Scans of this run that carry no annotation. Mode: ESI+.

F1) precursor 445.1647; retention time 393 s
131.0469 = 75, 201.0898 = 69, 254.0813 = 93, 278.0853 = 53, 318.1094 = 41, 357.1337 = 180, 358.1415 = 60, 373.0719 = 65, 375.0856 = 68, 401.1258 = 999, 402.1279 = 393, 403.1331 = 87, 404.1247 = 171

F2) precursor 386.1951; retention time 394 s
123.0420 = 72, 131.0477 = 79, 135.0465 = 41, 136.0749 = 274, 137.0567 = 64, 137.0762 = 40, 147.0451 = 66, 149.0561 = 55, 164.0701 = 999, 165.0738 = 67, 176.0728 = 59, 192.0997 = 485, 193.0881 = 47, 193.1028 = 99, 204.0959 = 57, 299.1139 = 73

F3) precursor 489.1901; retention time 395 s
119.0477 = 43, 123.0421 = 176, 131.0473 = 149, 137.0584 = 141, 147.0428 = 50, 148.0737 = 43, 149.0582 = 89, 165.0530 = 999, 166.0559 = 89, 167.0663 = 45, 192.0984 = 45, 193.0850 = 479, 194.0887 = 69, 217.1079 = 50, 254.0568 = 44, 255.0841 = 49, 256.0714 = 418, 257.0757 = 60, 296.1290 = 94, 299.1136 = 44, 340.1523 = 70, 342.1710 = 72, 390.1355 = 63, 401.1256 = 66, 447.1671 = 70, 448.1511 = 47

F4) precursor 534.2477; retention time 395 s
123.0428 = 199, 131.0475 = 104, 149.0588 = 113, 162.0899 = 192, 165.0523 = 130, 167.0682 = 95, 186.0916 = 111, 193.0828 = 99, 216.0996 = 265, 234.1113 = 211, 235.1196 = 224, 255.0649 = 97, 259.1202 = 136, 306.1104 = 188, 320.1266 = 173, 364.1539 = 133, 365.1606 = 128, 382.1635 = 999, 383.1686 = 224, 429.1537 = 188, 430.1603 = 95, 440.1481 = 156, 442.1646 = 142, 486.1906 = 379, 488.2063 = 734, 489.2090 = 205, 532.2323 = 217, 534.2474 = 92

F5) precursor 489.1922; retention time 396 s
123.0418 = 395, 131.0477 = 149, 137.0584 = 119, 139.0352 = 68, 147.0416 = 85, 147.0795 = 62, 148.0734 = 115, 149.0582 = 187, 162.0891 = 69, 165.0531 = 999, 166.0567 = 116, 174.0894 = 115, 184.0732 = 62, 193.0847 = 590, 194.0882 = 62, 255.0882 = 75, 256.0714 = 409, 257.0734 = 93, 295.0954 = 82, 296.1248 = 102, 342.1692 = 150, 362.1402 = 60, 390.1354 = 145, 401.1249 = 281, 402.1265 = 97, 429.1529 = 83, 441.1491 = 59, 447.1685 = 184

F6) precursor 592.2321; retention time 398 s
131.0482 = 79, 149.0586 = 83, 161.0571 = 89, 226.0866 = 101, 239.0892 = 110, 240.1026 = 91, 252.0993 = 93, 298.1213 = 84, 376.1171 = 97, 386.1303 = 102, 402.1307 = 174, 403.1276 = 101, 404.1205 = 82, 466.1646 = 299, 467.1693 = 173, 495.2000 = 100, 505.1849 = 100, 506.1925 = 317, 507.1979 = 141, 522.1623 = 145, 522.1859 = 145, 523.1971 = 999, 524.2004 = 395, 549.1763 = 76, 551.1937 = 638, 552.1868 = 420, 553.1911 = 108, 592.2344 = 477

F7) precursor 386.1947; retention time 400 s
119.0483 = 78, 123.0406 = 92, 131.0470 = 91, 135.0437 = 85, 136.0738 = 250, 139.0355 = 98, 147.0435 = 162, 147.0816 = 67, 148.0459 = 54, 149.0574 = 94, 164.0693 = 495, 164.1060 = 206, 165.0735 = 74, 175.0746 = 50, 190.0856 = 98, 192.1013 = 999, 193.1041 = 84, 218.1174 = 76, 296.0890 = 83, 298.1104 = 74, 299.1165 = 96, 325.1317 = 159, 340.1564 = 162, 341.1596 = 73, 384.1761 = 76

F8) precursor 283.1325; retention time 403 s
117.0685 = 95, 148.0738 = 109, 149.0833 = 116, 172.0733 = 45, 182.0604 = 69, 200.0696 = 77, 213.0535 = 999, 214.0576 = 106, 241.1076 = 266, 242.0932 = 94

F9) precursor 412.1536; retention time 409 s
131.0442 = 58, 223.0613 = 58, 253.0837 = 149, 264.1008 = 497, 265.1044 = 122, 326.1138 = 54, 343.1219 = 75, 371.1145 = 999, 372.1171 = 217, 373.1201 = 64, 384.1576 = 82, 385.1634 = 65, 412.1544 = 405

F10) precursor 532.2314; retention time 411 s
123.0432 = 64, 131.0500 = 61, 149.0580 = 76, 162.0911 = 191, 167.0692 = 99, 216.0996 = 71, 234.1122 = 71, 257.0807 = 78, 259.1224 = 61, 261.2197 = 245, 279.0641 = 69, 327.1298 = 59, 335.2594 = 66, 340.1567 = 69, 382.1651 = 124, 383.1728 = 59, 428.1425 = 131, 440.1477 = 468, 441.1508 = 124, 442.1631 = 61, 445.1479 = 92, 446.1539 = 128, 460.1792 = 110, 486.1924 = 999, 487.1934 = 412, 488.2087 = 76, 491.1960 = 126, 532.2296 = 689

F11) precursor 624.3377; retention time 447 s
187.0352 = 194, 323.1608 = 999, 324.1639 = 192, 622.0282 = 353

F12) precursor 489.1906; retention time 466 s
161.0582 = 999, 162.0641 = 150, 187.0743 = 182, 189.0530 = 121, 193.0987 = 159, 197.0575 = 262, 198.0678 = 223, 201.0903 = 282, 221.0946 = 406, 225.0539 = 143, 225.0899 = 261, 226.0592 = 157, 229.0837 = 174, 230.0909 = 328, 237.0889 = 108, 239.1049 = 278, 249.0920 = 123, 250.0968 = 124, 254.0553 = 111, 258.1231 = 379, 259.1265 = 117, 267.1003 = 519, 268.1044 = 137, 282.0875 = 119, 283.0957 = 160, 295.0973 = 237, 323.1259 = 516, 332.1025 = 157

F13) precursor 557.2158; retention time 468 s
169.0454 = 111, 363.1199 = 59, 367.1114 = 45, 409.1613 = 220, 410.1635 = 48, 421.1254 = 999, 422.1281 = 236, 513.1904 = 54

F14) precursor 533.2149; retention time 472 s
81.0695 = 440, 123.0432 = 314, 137.1300 = 999, 147.0433 = 540, 161.0586 = 736, 162.0659 = 481, 177.0536 = 548, 199.0732 = 366, 201.0934 = 359, 203.1027 = 529, 225.0903 = 440, 245.1171 = 300, 253.0901 = 329, 261.2199 = 296, 267.1003 = 281, 295.1002 = 307, 311.1298 = 303, 323.1272 = 414, 339.1185 = 303, 477.3181 = 392, 530.2670 = 437

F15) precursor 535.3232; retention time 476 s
161.0586 = 52, 177.0497 = 111, 340.3182 = 68, 535.3223 = 999

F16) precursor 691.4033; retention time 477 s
155.1054 = 17, 184.0719 = 99, 261.2212 = 18, 413.1790 = 132, 509.2596 = 57, 510.2695 = 24, 519.2889 = 102, 520.3002 = 38, 689.3877 = 27, 691.4032 = 999

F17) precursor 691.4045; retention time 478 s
184.0732 = 116, 185.0751 = 21, 413.1799 = 85, 509.2659 = 39, 510.2690 = 22, 517.4034 = 19, 519.2922 = 73, 520.3038 = 17, 591.4405 = 29, 592.4442 = 17, 689.4088 = 25, 691.4015 = 999

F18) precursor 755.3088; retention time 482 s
184.0724 = 197, 547.2334 = 33, 548.2325 = 25, 559.2333 = 28, 607.2614 = 34, 608.2573 = 24, 619.2469 = 51, 620.2554 = 38, 667.2916 = 41, 695.2863 = 94, 696.2877 = 43, 727.3188 = 29, 728.3152 = 21, 755.3068 = 999

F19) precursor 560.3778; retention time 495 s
133.0968 = 58, 159.0765 = 96, 161.0979 = 74, 163.0749 = 80, 189.0895 = 90, 191.1057 = 999, 192.1094 = 150, 233.1569 = 70, 423.2112 = 125, 424.2248 = 55

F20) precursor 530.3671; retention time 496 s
131.0845 = 71, 133.0990 = 57, 159.0789 = 273, 161.0951 = 149, 163.0731 = 101, 189.0901 = 237, 190.0908 = 41, 191.1056 = 999, 192.1087 = 134, 233.1541 = 67

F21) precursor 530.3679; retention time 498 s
131.0839 = 88, 133.0997 = 61, 159.0794 = 306, 161.0945 = 157, 163.0737 = 106, 189.0891 = 215, 191.1051 = 999, 192.1091 = 139, 233.1525 = 69

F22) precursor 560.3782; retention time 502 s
191.1053 = 999, 192.1088 = 156, 233.1503 = 41

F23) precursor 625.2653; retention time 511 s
477.9868 = 57, 540.0033 = 112, 558.0161 = 44, 622.0279 = 999, 623.0313 = 262

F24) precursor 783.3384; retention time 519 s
184.0722 = 999, 185.0765 = 49, 575.2673 = 49, 635.2862 = 114, 636.2885 = 58, 723.3168 = 130, 724.3229 = 54, 783.3380 = 891

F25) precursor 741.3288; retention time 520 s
184.0713 = 13, 308.2961 = 10, 533.2572 = 11, 593.2767 = 16, 594.2580 = 5, 599.5028 = 36, 600.5017 = 16, 603.5353 = 6, 605.2769 = 25, 606.2796 = 11, 653.2789 = 7, 681.3072 = 49, 682.3097 = 22, 683.3027 = 5, 741.3280 = 999

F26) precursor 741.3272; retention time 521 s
308.2932 = 5, 533.2592 = 10, 545.2579 = 7, 592.2737 = 6, 593.2714 = 16, 599.5063 = 35, 600.5034 = 12, 605.2754 = 31, 606.2869 = 10, 653.2859 = 5, 681.3080 = 40, 682.3039 = 15, 683.3194 = 6, 741.3289 = 999

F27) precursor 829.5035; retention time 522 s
109.1002 = 17, 121.0999 = 19, 184.0716 = 36, 239.2409 = 18, 333.2028 = 23, 335.2555 = 33, 336.2539 = 16, 519.2929 = 97, 520.2946 = 40, 551.2792 = 46, 552.2866 = 16, 573.4862 = 242, 574.4948 = 78, 731.4327 = 15, 829.5086 = 999

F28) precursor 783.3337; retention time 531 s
184.0720 = 999, 185.0743 = 45, 575.2639 = 43, 635.2887 = 70, 723.3165 = 101, 724.3170 = 55, 783.3372 = 214

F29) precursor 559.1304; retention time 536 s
223.0611 = 153, 224.0630 = 76, 225.0547 = 128, 227.0421 = 55, 269.0011 = 37, 283.0447 = 66, 285.0116 = 38, 286.0056 = 49, 287.0048 = 77, 299.0616 = 61, 300.0664 = 89, 301.0569 = 109, 355.0661 = 100, 356.0686 = 50, 357.0666 = 142, 358.0662 = 53, 373.0956 = 35, 559.1306 = 999

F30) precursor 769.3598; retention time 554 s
184.0728 = 6, 561.2858 = 26, 562.2891 = 9, 620.2995 = 12, 621.3074 = 58, 622.3087 = 25, 623.3147 = 5, 633.3065 = 18, 634.3104 = 9, 709.3380 = 62, 710.3412 = 29, 711.3430 = 9, 741.3327 = 8, 769.3600 = 999

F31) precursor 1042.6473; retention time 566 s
220.0362 = 139, 448.1219 = 49, 466.1306 = 91, 575.5012 = 45, 577.5203 = 999, 578.5204 = 426, 579.5282 = 63, 796.5479 = 228, 797.5516 = 65, 826.5568 = 40, 1042.6376 = 53

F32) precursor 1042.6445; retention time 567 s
220.0363 = 170, 430.1104 = 41, 466.1307 = 103, 577.5205 = 999, 578.5223 = 414, 579.5214 = 78, 796.5469 = 133, 797.5508 = 80, 1042.6398 = 77

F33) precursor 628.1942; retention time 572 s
73.0456 = 71, 149.0434 = 117, 167.0526 = 97, 207.0304 = 84, 223.0623 = 710, 224.0633 = 121, 225.0440 = 218, 226.0433 = 75, 266.9972 = 147, 281.0503 = 225, 285.0096 = 484, 286.0089 = 80, 297.0836 = 102, 299.0619 = 525, 300.0612 = 196, 301.0584 = 104, 303.0190 = 59, 341.0163 = 109, 355.0696 = 999, 356.0716 = 419, 357.0674 = 260, 359.0254 = 288, 360.0278 = 137, 371.1014 = 242, 372.1022 = 89, 373.0868 = 61, 429.0867 = 119, 430.0855 = 62

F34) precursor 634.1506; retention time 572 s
223.0622 = 92, 224.0612 = 56, 225.0425 = 67, 269.9930 = 55, 287.0058 = 53, 301.0571 = 75, 355.0643 = 55, 356.0718 = 102, 357.0667 = 209, 358.0695 = 139, 634.1496 = 999

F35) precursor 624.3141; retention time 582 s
561.2857 = 246, 562.2896 = 106, 621.3071 = 999, 622.0281 = 202, 622.3102 = 508

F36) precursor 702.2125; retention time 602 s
149.0430 = 77, 167.0546 = 72, 184.0720 = 453, 223.0624 = 467, 224.0617 = 101, 225.0442 = 212, 266.9968 = 83, 281.0502 = 220, 285.0086 = 268, 286.0080 = 59, 297.0823 = 85, 299.0602 = 426, 300.0627 = 118, 301.0590 = 87, 341.0143 = 143, 355.0687 = 999, 356.0687 = 419, 357.0690 = 213, 359.0284 = 442, 360.0274 = 114, 371.1019 = 284, 372.0991 = 91, 373.0818 = 73, 429.0876 = 210, 430.0905 = 126, 431.0869 = 73, 445.1206 = 76, 603.5267 = 65

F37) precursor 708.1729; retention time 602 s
149.0452 = 39, 184.0726 = 623, 185.0730 = 62, 223.0610 = 54, 224.0650 = 71, 225.0582 = 107, 268.9972 = 40, 282.0491 = 45, 283.0468 = 49, 285.0073 = 74, 287.0023 = 51, 299.0580 = 109, 300.0609 = 51, 301.0565 = 80, 302.0596 = 35, 355.0714 = 92, 356.0666 = 116, 357.0650 = 171, 358.0702 = 121, 360.0302 = 62, 361.0282 = 60, 373.0978 = 53, 432.0846 = 56, 563.5004 = 50, 564.5089 = 45, 571.4693 = 54, 704.6179 = 48, 708.1670 = 999

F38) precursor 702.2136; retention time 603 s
149.0423 = 115, 167.0537 = 83, 184.0719 = 999, 223.0625 = 288, 224.0622 = 67, 225.0420 = 195, 266.9994 = 64, 281.0482 = 153, 285.0063 = 251, 286.0071 = 71, 299.0592 = 293, 300.0634 = 120, 301.0558 = 63, 341.0185 = 158, 355.0691 = 645, 356.0681 = 258, 357.0666 = 112, 359.0282 = 314, 360.0293 = 119, 371.0996 = 190, 429.0898 = 177, 430.0898 = 75, 445.1194 = 95, 563.4991 = 140, 600.4996 = 127, 601.5143 = 156, 603.5352 = 211, 604.5358 = 120

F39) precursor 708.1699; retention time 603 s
120.9635 = 47, 184.0709 = 999, 185.0747 = 106, 224.0595 = 48, 225.0497 = 52, 301.0564 = 59, 355.0634 = 61, 357.0673 = 81, 358.0675 = 60, 563.5013 = 90, 564.5067 = 71, 593.4541 = 117, 594.4623 = 65, 595.4626 = 78, 691.4308 = 90, 705.5082 = 50, 708.1710 = 399

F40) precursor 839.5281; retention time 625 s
95.0842 = 7, 145.0477 = 10, 187.0571 = 9, 245.0627 = 8, 335.2584 = 23, 336.2598 = 15, 337.2726 = 12, 539.3212 = 7, 561.3029 = 160, 562.3059 = 39, 563.3083 = 13, 575.5029 = 91, 576.5065 = 91, 577.5138 = 28, 578.5105 = 10, 773.5115 = 7, 839.5276 = 999

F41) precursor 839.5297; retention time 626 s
109.0273 = 8, 109.1000 = 9, 127.0376 = 15, 145.0465 = 11, 184.0696 = 8, 187.0589 = 13, 205.0656 = 9, 239.2345 = 7, 261.2193 = 8, 313.2740 = 10, 335.2581 = 35, 336.2604 = 13, 337.2651 = 8, 539.3234 = 7, 561.3044 = 177, 562.3063 = 55, 563.3126 = 19, 575.5029 = 83, 576.5055 = 95, 577.5077 = 41, 578.5195 = 9, 839.5277 = 999

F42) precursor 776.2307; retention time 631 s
73.0471 = 73, 149.0418 = 86, 184.0718 = 741, 223.0629 = 304, 225.0430 = 117, 266.9979 = 109, 281.0501 = 166, 285.0092 = 149, 297.0812 = 79, 299.0607 = 481, 300.0601 = 126, 301.0615 = 70, 335.2611 = 62, 341.0187 = 150, 355.0691 = 999, 356.0697 = 326, 357.0636 = 172, 359.0271 = 360, 360.0299 = 128, 361.0222 = 71, 371.0992 = 385, 415.0400 = 80, 429.0876 = 220, 430.0884 = 94, 431.0815 = 101, 445.1200 = 107, 633.5056 = 144, 634.5134 = 103

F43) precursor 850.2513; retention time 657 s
149.0442 = 71, 223.0618 = 269, 224.0617 = 51, 225.0414 = 70, 239.0974 = 49, 266.9992 = 61, 281.0489 = 113, 285.0081 = 156, 297.0836 = 64, 299.0608 = 380, 301.0588 = 51, 341.0170 = 91, 355.0683 = 999, 356.0705 = 323, 357.0697 = 244, 359.0266 = 327, 360.0288 = 117, 361.0268 = 67, 371.0998 = 404, 372.1001 = 127, 373.0934 = 60, 429.0885 = 207, 430.0875 = 89, 431.0879 = 60, 445.1162 = 135, 446.1228 = 84, 447.1167 = 51, 685.5376 = 67

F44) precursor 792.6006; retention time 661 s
184.0720 = 16, 195.0010 = 40, 789.5479 = 34, 790.5319 = 10, 792.5955 = 999

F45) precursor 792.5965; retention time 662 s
184.0711 = 24, 194.9998 = 61, 789.5473 = 59, 790.5421 = 43, 792.5940 = 999

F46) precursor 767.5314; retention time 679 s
313.2761 = 40, 511.2884 = 212, 592.5072 = 44, 645.5470 = 114, 767.5275 = 999

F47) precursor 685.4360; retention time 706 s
685.4355 = 999

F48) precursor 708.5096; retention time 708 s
184.0714 = 123, 439.2033 = 137, 495.2647 = 848, 496.2655 = 275, 497.2728 = 50, 551.3274 = 844, 552.3332 = 438, 553.3311 = 84, 607.3901 = 999, 608.3974 = 444, 609.3960 = 99, 663.4548 = 663, 664.4598 = 386, 665.4666 = 62, 705.4624 = 54, 705.5170 = 67, 705.8124 = 46, 706.1316 = 67

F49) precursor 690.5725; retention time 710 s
183.1718 = 49, 383.3104 = 46, 405.3014 = 42, 439.3783 = 72, 461.3574 = 61, 467.4097 = 146, 489.3863 = 118, 523.4656 = 65, 575.4954 = 41, 575.5200 = 47, 686.4377 = 106, 686.7862 = 193, 687.1224 = 235, 687.4424 = 999, 687.7770 = 43, 688.4444 = 236, 690.5742 = 829

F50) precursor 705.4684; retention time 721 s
184.0709 = 99, 394.2435 = 46, 423.2652 = 62, 475.2878 = 76, 481.3011 = 50, 539.3424 = 49, 690.1371 = 59, 690.4450 = 48, 691.1293 = 56, 703.4759 = 54, 705.4677 = 999

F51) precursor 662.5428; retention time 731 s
383.3166 = 249, 405.3001 = 269, 411.3442 = 171, 523.4692 = 279, 524.4725 = 149, 545.4600 = 133, 662.5425 = 999

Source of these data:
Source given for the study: food metagenome
MS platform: maXis
Sample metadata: extract: ethanol; material: food and beverage; method: C18 RP-UHPLC, Bruker maXis Impact Q-TOF, positive mode LC-MS/MS
Data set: Global Foodomics dataset 3500
Repository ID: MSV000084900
